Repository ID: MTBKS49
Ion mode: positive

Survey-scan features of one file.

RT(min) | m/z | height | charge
12.42 | 381.083 | 4.9e1 | -
12.42 | 597.491 | 3.9e1 | -
12.43 | 673.288 | 1.1e2 | 1
12.43 | 689.290 | 8.7e1 | -
12.43 | 671.281 | 8.4e1 | 1
12.43 | 243.886 | 8.2e1 | -
12.43 | 219.992 | 5.9e1 | -
12.43 | 894.507 | 5.1e1 | -
12.43 | 950.419 | 3.9e1 | -
12.44 | 639.289 | 1.9e2 | 1
12.44 | 638.282 | 1.4e2 | -
12.44 | 641.306 | 6.6e1 | -
12.44 | 381.089 | 5.1e1 | -
12.45 | 140.991 | 1.1e2 | -
12.45 | 383.256 | 4.5e1 | -
12.46 | 337.268 | 6.8e1 | -
12.46 | 633.417 | 4.8e1 | -
12.47 | 506.178 | 6.9e1 | -
12.48 | 285.172 | 1.5e2 | 1
12.48 | 507.183 | 4.9e1 | -
12.49 | 154.969 | 4.3e1 | -
12.50 | 182.965 | 1.2e2 | -
12.50 | 707.301 | 4.1e1 | -
12.52 | 186.984 | 6.1e1 | -
12.52 | 294.247 | 4.7e1 | -
12.52 | 408.272 | 4.7e1 | -
12.52 | 656.291 | 4.3e1 | -
12.52 | 709.487 | 4.7e1 | -
12.54 | 673.297 | 8.1e1 | -
12.57 | 656.303 | 4.1e1 | -
12.57 | 278.050 | 4.1e1 | -
12.58 | 309.206 | 5.5e1 | -
12.58 | 571.479 | 4.6e1 | -
12.59 | 309.210 | 6.4e1 | -
12.60 | 687.303 | 5.0e1 | -
12.61 | 133.977 | 5.3e1 | -
12.62 | 205.089 | 6.6e1 | -
12.63 | 252.088 | 5.9e1 | -
12.63 | 686.300 | 5.7e1 | -
12.63 | 894.514 | 5.6e1 | -
12.64 | 506.173 | 7.9e1 | -
12.64 | 603.105 | 7.3e1 | -
12.64 | 337.269 | 7.1e1 | -
12.64 | 507.174 | 4.6e1 | -
12.65 | 605.100 | 6.7e1 | 1
12.65 | 951.427 | 6.3e1 | -
12.66 | 469.238 | 1.1e2 | 1
12.66 | 485.208 | 5.9e1 | -
12.66 | 542.179 | 4.9e1 | -
12.67 | 244.956 | 9.8e1 | -
12.67 | 893.500 | 9.4e1 | -
12.67 | 186.981 | 5.2e1 | -
12.67 | 705.288 | 4.3e1 | -
12.68 | 430.248 | 1.0e2 | -
12.68 | 731.415 | 4.2e1 | -
12.69 | 244.951 | 7.6e1 | -
12.69 | 689.302 | 6.0e1 | -
12.69 | 950.440 | 4.9e1 | -
12.69 | 294.247 | 4.0e1 | -
12.70 | 205.086 | 6.7e1 | -
12.70 | 583.212 | 4.7e1 | -
12.70 | 736.493 | 3.9e1 | -
12.71 | 641.307 | 6.0e1 | -
12.72 | 674.299 | 5.1e1 | -
12.72 | 687.298 | 4.6e1 | -
12.73 | 689.281 | 5.3e1 | -
12.74 | 391.282 | 4.5e1 | -
12.75 | 671.284 | 8.0e1 | -
12.76 | 409.277 | 1.8e2 | 1
12.78 | 689.294 | 5.9e1 | -
12.78 | 245.883 | 4.6e1 | -
12.78 | 142.990 | 3.9e1 | -
12.79 | 139.991 | 7.0e1 | -
12.80 | 407.260 | 5.4e1 | -
12.83 | 408.268 | 1.1e2 | -
12.84 | 633.420 | 5.4e1 | -
12.84 | 245.881 | 3.9e1 | -
12.85 | 177.057 | 7.0e1 | -
12.85 | 243.888 | 9.4e1 | -
12.85 | 410.280 | 4.5e1 | -
12.86 | 743.479 | 5.6e1 | -
12.90 | 635.456 | 4.4e1 | -
12.90 | 223.992 | 4.2e1 | -
12.90 | 140.995 | 7.7e1 | -
12.92 | 177.058 | 4.9e1 | -
12.94 | 243.886 | 1.1e2 | -
12.94 | 311.260 | 5.9e1 | -
12.94 | 573.487 | 4.2e1 | -
12.95 | 546.407 | 5.1e1 | -
12.95 | 590.430 | 5.0e1 | -
12.95 | 529.369 | 4.9e1 | -
12.96 | 637.276 | 6.2e1 | -
12.96 | 736.500 | 4.1e1 | -
12.96 | 655.303 | 1.1e2 | -
12.96 | 145.957 | 8.8e1 | -
12.96 | 407.266 | 4.1e1 | -
12.99 | 571.476 | 5.4e1 | -
13.00 | 623.292 | 8.3e1 | -
13.01 | 111.521 | 5.4e1 | -
13.02 | 112.517 | 4.1e1 | -
13.04 | 674.291 | 4.9e1 | -
13.04 | 736.509 | 3.9e1 | -
13.06 | 634.449 | 6.7e1 | -
13.07 | 656.296 | 1.1e2 | -
13.09 | 177.058 | 5.9e1 | -
13.09 | 245.880 | 5.0e1 | -
13.09 | 573.487 | 4.9e1 | -
13.09 | 598.488 | 3.9e1 | -
13.11 | 637.263 | 5.0e1 | -
13.12 | 736.496 | 4.4e1 | -
13.12 | 407.261 | 4.2e1 | -
13.12 | 502.385 | 4.1e1 | -
13.13 | 140.997 | 7.8e1 | -
13.14 | 408.265 | 4.7e1 | -
13.14 | 675.284 | 4.5e1 | -
13.14 | 638.274 | 3.9e1 | -
13.15 | 705.292 | 5.4e1 | -
13.17 | 590.432 | 4.9e1 | 1
13.17 | 463.307 | 4.3e1 | -
13.19 | 353.272 | 1.7e2 | 1
13.20 | 408.271 | 4.4e1 | -
13.21 | 186.983 | 6.0e1 | -
13.22 | 573.497 | 4.4e1 | -
13.22 | 245.885 | 3.9e1 | -
13.23 | 573.487 | 5.0e1 | -
13.23 | 502.377 | 4.6e1 | -
13.23 | 243.889 | 9.4e1 | -
13.23 | 675.286 | 6.0e1 | -
13.24 | 624.272 | 5.7e1 | -
13.24 | 677.374 | 4.4e1 | -
13.25 | 623.279 | 1.1e2 | -
13.25 | 641.302 | 9.2e1 | -
13.25 | 622.286 | 9.1e1 | -
13.27 | 674.296 | 9.6e1 | -
13.27 | 672.288 | 8.4e1 | -
13.28 | 703.279 | 4.7e1 | -
13.28 | 637.274 | 1.4e2 | -
13.28 | 392.273 | 7.3e1 | -
13.29 | 653.271 | 4.9e1 | -
13.30 | 671.277 | 1.6e2 | 1
13.30 | 706.290 | 4.4e1 | -
13.31 | 621.279 | 1.2e2 | -
13.31 | 659.304 | 8.9e1 | -
13.33 | 689.293 | 1.7e2 | -
13.33 | 721.279 | 4.9e1 | -
13.33 | 710.483 | 3.9e1 | -
13.34 | 393.282 | 5.9e1 | -
13.34 | 705.286 | 1.0e2 | -
13.35 | 245.883 | 4.3e1 | -
13.36 | 182.964 | 1.2e2 | -
13.36 | 633.420 | 7.9e1 | -
13.37 | 675.287 | 4.7e1 | -
13.37 | 311.265 | 4.1e1 | -
13.37 | 223.991 | 4.1e1 | -
13.38 | 641.292 | 9.0e1 | -
13.38 | 633.425 | 7.0e1 | -
13.38 | 707.304 | 4.1e1 | -
13.39 | 732.576 | 4.3e1 | -
13.39 | 615.416 | 6.0e1 | -
13.39 | 573.487 | 5.1e1 | -
13.41 | 353.271 | 9.2e1 | -
13.41 | 140.997 | 6.9e1 | -
13.42 | 736.507 | 4.8e1 | -
13.42 | 703.286 | 4.2e1 | -
13.43 | 671.282 | 1.5e2 | -
13.43 | 616.417 | 5.5e1 | -
13.43 | 278.249 | 5.1e1 | -
13.44 | 688.290 | 4.6e1 | -
13.44 | 765.402 | 4.4e1 | -
13.45 | 243.888 | 1.0e2 | -
13.45 | 149.936 | 7.8e1 | -
13.45 | 571.477 | 6.4e1 | -
13.45 | 393.276 | 4.9e1 | -
13.45 | 186.984 | 4.7e1 | -
13.45 | 706.293 | 4.1e1 | -
13.46 | 687.279 | 8.1e1 | -
13.47 | 658.302 | 1.7e2 | -
13.47 | 690.296 | 7.7e1 | -
13.47 | 145.958 | 4.9e1 | -
13.49 | 687.289 | 7.6e1 | -
13.49 | 622.278 | 5.0e1 | -
13.50 | 659.305 | 7.2e1 | -
13.50 | 598.487 | 4.2e1 | -
13.50 | 694.262 | 4.0e1 | -
13.50 | 470.213 | 6.4e1 | -
13.50 | 615.408 | 6.3e1 | -
13.51 | 471.211 | 4.0e1 | -
13.52 | 541.395 | 5.6e1 | -
13.53 | 674.298 | 9.4e1 | -
13.56 | 238.201 | 8.6e1 | -
13.56 | 571.476 | 7.1e1 | -
13.56 | 469.282 | 6.9e1 | -
13.56 | 186.984 | 5.9e1 | -
13.57 | 243.884 | 9.3e1 | -
13.57 | 641.292 | 8.5e1 | 1
13.57 | 531.379 | 7.8e1 | -
13.58 | 243.888 | 8.7e1 | -
13.58 | 140.996 | 8.2e1 | -
13.58 | 600.444 | 4.4e1 | -
13.59 | 375.169 | 5.4e1 | 2
